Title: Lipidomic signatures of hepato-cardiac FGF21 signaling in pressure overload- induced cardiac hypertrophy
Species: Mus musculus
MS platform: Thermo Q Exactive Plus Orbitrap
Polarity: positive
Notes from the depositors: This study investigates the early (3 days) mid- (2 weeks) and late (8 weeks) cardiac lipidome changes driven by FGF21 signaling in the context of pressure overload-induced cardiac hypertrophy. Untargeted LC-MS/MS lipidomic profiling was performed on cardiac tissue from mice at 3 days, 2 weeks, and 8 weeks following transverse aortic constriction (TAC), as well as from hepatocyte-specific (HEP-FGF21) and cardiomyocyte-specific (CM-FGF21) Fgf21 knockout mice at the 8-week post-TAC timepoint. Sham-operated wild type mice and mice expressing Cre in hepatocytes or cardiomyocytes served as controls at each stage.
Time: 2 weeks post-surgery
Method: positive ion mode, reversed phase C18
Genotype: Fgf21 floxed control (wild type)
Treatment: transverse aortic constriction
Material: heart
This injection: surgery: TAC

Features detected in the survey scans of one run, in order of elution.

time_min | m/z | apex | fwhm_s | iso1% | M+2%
10.66 | 851.6166 | 1.1e5 | 20 | - | -
10.66 | 240.2429 | 1.0e5 | 223 | - | -
10.66 | 185.9831 | 9.9e4 | 96 | - | -
10.68 | 162.0759 | 2.0e5 | 166 | - | -
10.68 | 872.6141 | 1.1e5 | 14 | 55 | -
10.68 | 364.2322 | 1.1e5 | 53 | - | -
10.68 | 814.5360 | 7.2e4 | 13 | - | -
10.69 | 676.5281 | 1.1e6 | 12 | 37 | 8
10.69 | 741.5558 | 3.0e5 | 10 | 35 | 27
10.69 | 706.5385 | 1.5e5 | 14 | - | -
10.69 | 856.5818 | 1.4e5 | 25 | - | -
10.69 | 371.2801 | 1.4e5 | 10 | 56 | -
10.69 | 698.5095 | 8.6e4 | 10 | - | -
10.69 | 420.2949 | 7.1e4 | 69 | - | -
10.71 | 660.5574 | 2.2e5 | 8 | 49 | -
10.72 | 211.1933 | 7.4e4 | 17 | - | -
10.72 | 681.4837 | 7.0e4 | 72 | - | -
10.74 | 186.0578 | 6.5e5 | 84 | - | -
10.74 | 225.2088 | 1.0e5 | 18 | - | -
10.76 | 195.1225 | 1.4e5 | 4 | - | -
10.76 | 473.2643 | 7.5e4 | 37 | - | -
10.76 | 434.2743 | 7.0e4 | 52 | - | -
10.78 | 754.5754 | 1.0e6 | 13 | 54 | 12
10.78 | 171.1853 | 7.9e5 | 127 | - | -
10.78 | 764.5592 | 2.1e5 | 13 | 46 | -
10.78 | 804.5521 | 9.9e4 | 14 | - | -
10.78 | 366.2479 | 9.7e4 | 52 | - | -
10.78 | 390.2843 | 7.7e4 | 79 | - | -
10.78 | 316.2112 | 7.0e4 | 77 | - | -
10.80 | 800.5575 | 4.7e5 | 12 | 56 | -
10.80 | 762.5991 | 2.9e5 | 5 | - | -
10.80 | 328.1960 | 8.1e4 | 175 | - | -
10.80 | 781.6202 | 7.5e4 | 9 | - | -
10.80 | 822.5389 | 6.9e4 | 5 | - | -
10.82 | 578.5505 | 2.2e5 | 10 | 48 | -
10.82 | 828.5898 | 1.2e5 | 11 | 49 | -
10.82 | 884.6132 | 9.9e4 | 18 | 67 | -
10.82 | 865.6784 | 7.4e4 | 9 | 63 | -
10.83 | 689.5115 | 1.4e5 | 11 | 44 | -
10.83 | 362.2529 | 9.9e4 | 65 | - | -
10.85 | 712.5875 | 2.4e5 | 10 | 53 | -
10.85 | 726.6031 | 1.2e5 | 10 | 51 | -
10.85 | 560.5400 | 1.1e5 | 11 | 53 | -
10.85 | 352.2323 | 9.3e4 | 43 | - | -
10.86 | 862.6125 | 3.0e5 | 14 | - | -
10.86 | 838.5325 | 1.5e5 | 17 | - | -
10.86 | 792.5377 | 1.2e5 | 5 | 74 | -
10.86 | 339.2887 | 1.0e5 | 15 | - | -
10.86 | 705.4857 | 8.1e4 | 7 | - | -
10.89 | 684.5564 | 1.3e6 | 11 | 45 | -
10.89 | 376.2323 | 1.1e5 | 104 | - | -
10.89 | 920.6848 | 7.7e4 | 14 | - | -
10.89 | 198.1486 | 7.5e4 | 83 | - | -
10.89 | 711.5674 | 7.1e4 | 7 | - | -
10.89 | 866.6544 | 7.0e4 | 10 | - | -
10.91 | 194.1173 | 5.2e5 | 96 | - | -
10.91 | 851.4867 | 9.2e4 | 15 | 59 | -
10.92 | 816.5497 | 1.9e6 | 17 | 53 | 13
10.92 | 747.6376 | 4.6e5 | 11 | 56 | 15
10.92 | 895.6893 | 3.8e5 | 13 | - | -
10.92 | 225.1311 | 2.3e5 | 209 | - | -
10.92 | 832.5258 | 1.9e5 | 14 | 55 | -
10.92 | 502.3155 | 1.6e5 | 64 | - | -
10.92 | 267.1586 | 8.4e4 | 50 | - | -
10.94 | 653.5507 | 6.7e5 | 13 | 46 | 13
10.94 | 881.6734 | 6.3e5 | 13 | 61 | -
10.94 | 1496.1028 | 5.0e5 | 10 | 83 | 29
10.94 | 834.5840 | 3.1e5 | 5 | - | -
10.94 | 852.6193 | 1.3e5 | 12 | 50 | -
10.94 | 374.2530 | 1.2e5 | 85 | - | -
10.94 | 402.2480 | 7.1e4 | 56 | - | -
10.94 | 590.4260 | 6.9e4 | 37 | - | -
10.94 | 304.1749 | 6.9e4 | 60 | - | -
10.96 | 830.6637 | 1.5e5 | 11 | 73 | -
10.96 | 789.6486 | 1.0e5 | 13 | 64 | -
10.96 | 422.2742 | 8.9e4 | 50 | - | -
10.96 | 376.2686 | 8.8e4 | 47 | - | -
10.96 | 808.6176 | 7.3e4 | 10 | - | -
10.97 | 784.5862 | 3.5e5 | 19 | - | -
10.97 | 804.5888 | 2.2e5 | 13 | 59 | -
10.97 | 629.5501 | 1.7e5 | 12 | 45 | -
10.97 | 561.5236 | 1.1e5 | 11 | - | -
10.97 | 320.2061 | 1.0e5 | 67 | - | -
10.97 | 480.3077 | 8.4e4 | 10 | - | -
10.97 | 854.6729 | 7.9e4 | 13 | - | -
10.97 | 740.5587 | 7.5e4 | 13 | - | -
10.97 | 942.6579 | 6.9e4 | 7 | - | -
10.99 | 732.5541 | 1.0e6 | 19 | 46 | -
10.99 | 780.5917 | 4.4e5 | 8 | 58 | 16
10.99 | 1472.1028 | 1.7e5 | 10 | 105 | 48
10.99 | 892.6526 | 9.0e4 | 61 | - | -
10.99 | 300.1439 | 8.1e4 | 173 | - | -
10.99 | 416.2999 | 7.4e4 | 85 | - | -
11.00 | 224.1277 | 1.5e6 | 169 | - | -
11.00 | 724.5250 | 3.0e5 | 18 | 42 | -
11.00 | 857.6738 | 1.5e5 | 11 | - | -
11.00 | 318.1905 | 1.3e5 | 79 | - | -
11.00 | 845.6561 | 1.1e5 | 21 | - | -
11.00 | 184.1806 | 9.7e4 | 224 | - | -
11.00 | 832.6195 | 8.7e4 | 14 | 59 | -
11.00 | 420.2585 | 8.6e4 | 78 | - | -
11.00 | 462.3055 | 8.6e4 | 73 | - | -
11.00 | 448.2898 | 8.2e4 | 75 | - | -
11.00 | 774.6457 | 8.1e4 | 8 | - | -
11.01 | 748.5648 | 2.4e5 | 14 | 50 | -
11.01 | 390.2479 | 1.0e5 | 87 | - | -
11.01 | 478.3887 | 7.5e4 | 65 | - | -
11.01 | 803.6604 | 7.4e4 | 14 | - | -
11.03 | 820.5842 | 9.1e5 | 23 | 49 | -
11.03 | 858.6680 | 5.6e5 | 15 | 55 | 15
11.03 | 378.2479 | 9.6e4 | 67 | - | -
11.03 | 738.5856 | 7.7e4 | 10 | - | -
11.05 | 822.5978 | 5.6e5 | 12 | 45 | -
11.05 | 871.6896 | 7.4e4 | 10 | - | -
11.07 | 849.6558 | 8.1e4 | 26 | - | -
11.09 | 652.5510 | 6.7e5 | 11 | - | -
11.09 | 1454.0925 | 1.5e5 | 10 | 95 | 40
11.09 | 460.2683 | 1.3e5 | 47 | - | -
11.09 | 346.2217 | 1.2e5 | 77 | - | -
11.09 | 790.5155 | 6.9e4 | 6 | - | -
11.12 | 774.5403 | 1.4e6 | 11 | 49 | -
11.12 | 853.6781 | 2.1e5 | 12 | 51 | -
11.12 | 835.5870 | 1.9e5 | 25 | - | -
11.12 | 840.6671 | 1.1e5 | 9 | - | -
11.12 | 678.5442 | 9.7e4 | 14 | - | -
11.12 | 476.3212 | 7.3e4 | 82 | - | -
11.14 | 758.5543 | 1.9e5 | 6 | - | -
11.14 | 484.2817 | 1.6e5 | 11 | - | -
11.14 | 502.2924 | 1.5e5 | 13 | - | -
11.14 | 767.6145 | 1.3e5 | 17 | - | -
11.14 | 796.5227 | 9.8e4 | 12 | - | -
11.14 | 430.3885 | 8.0e4 | 83 | - | -
11.16 | 860.6134 | 5.7e5 | 12 | 47 | -
11.16 | 611.5394 | 1.8e5 | 14 | 60 | -
11.16 | 876.5871 | 8.3e4 | 16 | 60 | -
11.16 | 860.5934 | 8.3e4 | 11 | 66 | -
11.18 | 896.6843 | 6.3e5 | 16 | 62 | 19
11.18 | 836.5967 | 2.1e5 | 8 | - | -
11.18 | 896.6616 | 8.6e4 | 12 | - | -
11.19 | 888.6461 | 7.4e5 | 15 | 61 | 19
11.19 | 888.6247 | 1.0e5 | 14 | 57 | -
11.19 | 172.1523 | 7.6e4 | 132 | - | -
11.21 | 153.0908 | 9.5e4 | 120 | - | -
11.23 | 863.6160 | 1.1e6 | 13 | 30 | -
11.23 | 712.2346 | 7.3e4 | 8 | - | -
11.24 | 804.6257 | 4.0e5 | 20 | 54 | -
11.24 | 785.5759 | 1.7e5 | 6 | - | -
11.26 | 741.6277 | 1.3e5 | 12 | 54 | -
11.26 | 848.6496 | 1.1e5 | 28 | - | -
11.26 | 641.5502 | 7.6e4 | 9 | - | -
11.26 | 906.6675 | 7.0e4 | 13 | - | -
11.27 | 920.6838 | 4.4e5 | 13 | 56 | 18
11.27 | 884.6125 | 2.8e5 | 21 | 58 | 19
11.27 | 817.6905 | 2.4e5 | 11 | 53 | -
11.27 | 156.1381 | 1.3e5 | 108 | - | -
11.27 | 846.6593 | 1.1e5 | 9 | - | -
11.27 | 748.5483 | 9.7e4 | 17 | - | -
11.27 | 808.6382 | 8.8e4 | 16 | - | -
11.27 | 637.5565 | 7.8e4 | 11 | - | -
11.27 | 577.5187 | 7.2e4 | 21 | - | -
11.29 | 164.1432 | 4.3e5 | 121 | - | -
11.29 | 797.5907 | 3.4e5 | 26 | 51 | 30
11.29 | 804.5510 | 2.1e5 | 16 | 54 | -
11.29 | 918.6856 | 1.5e5 | 11 | 59 | -
11.29 | 865.6776 | 1.3e5 | 12 | 55 | -
11.29 | 486.4067 | 1.0e5 | 9 | - | -
11.29 | 767.5767 | 8.5e4 | 26 | - | -
11.29 | 706.5653 | 7.1e4 | 21 | - | -
11.30 | 761.6281 | 1.7e6 | 6 | - | -
11.30 | 788.0957 | 9.0e4 | 11 | - | -
11.31 | 178.1588 | 1.5e5 | 189 | - | -
11.31 | 784.6274 | 7.5e4 | 15 | - | -
11.33 | 704.5593 | 8.0e5 | 18 | 45 | -
11.33 | 576.5710 | 3.2e5 | 16 | 34 | -
11.33 | 830.6739 | 7.7e4 | 18 | - | -
11.33 | 716.5957 | 7.5e4 | 33 | - | -
11.35 | 774.6262 | 5.5e5 | 22 | 21 | -
11.35 | 790.5735 | 5.1e5 | 20 | 57 | -
11.35 | 804.5893 | 1.7e5 | 18 | 54 | -
11.35 | 732.5908 | 1.5e5 | 18 | - | -
11.36 | 800.5553 | 5.3e5 | 22 | 62 | 14
11.36 | 766.6111 | 2.4e5 | 42 | - | -
11.38 | 798.6349 | 2.3e5 | 36 | 59 | -
11.39 | 195.1224 | 1.3e5 | 6 | - | -
11.39 | 724.6088 | 1.3e5 | 17 | - | -
11.39 | 795.6055 | 9.1e4 | 21 | - | -
11.41 | 808.5846 | 5.0e5 | 16 | 55 | -
11.41 | 806.6363 | 2.1e5 | 15 | - | -
11.42 | 584.5244 | 8.3e4 | 11 | - | -
11.42 | 895.7097 | 7.6e4 | 12 | 64 | -
11.44 | 820.6528 | 1.4e6 | 13 | 48 | 12
11.44 | 794.6020 | 1.9e5 | 25 | - | -
11.44 | 195.1224 | 1.4e5 | 6 | - | -
11.45 | 765.6098 | 1.2e6 | 20 | - | -
11.45 | 783.1008 | 7.4e4 | 7 | - | -
11.46 | 725.6134 | 7.0e4 | 9 | - | -
11.48 | 869.5592 | 1.1e5 | 11 | - | -
11.48 | 723.1748 | 9.1e4 | 14 | 133 | -
11.48 | 542.6329 | 7.5e4 | 18 | - | -
11.49 | 639.4957 | 1.1e5 | 6 | - | -
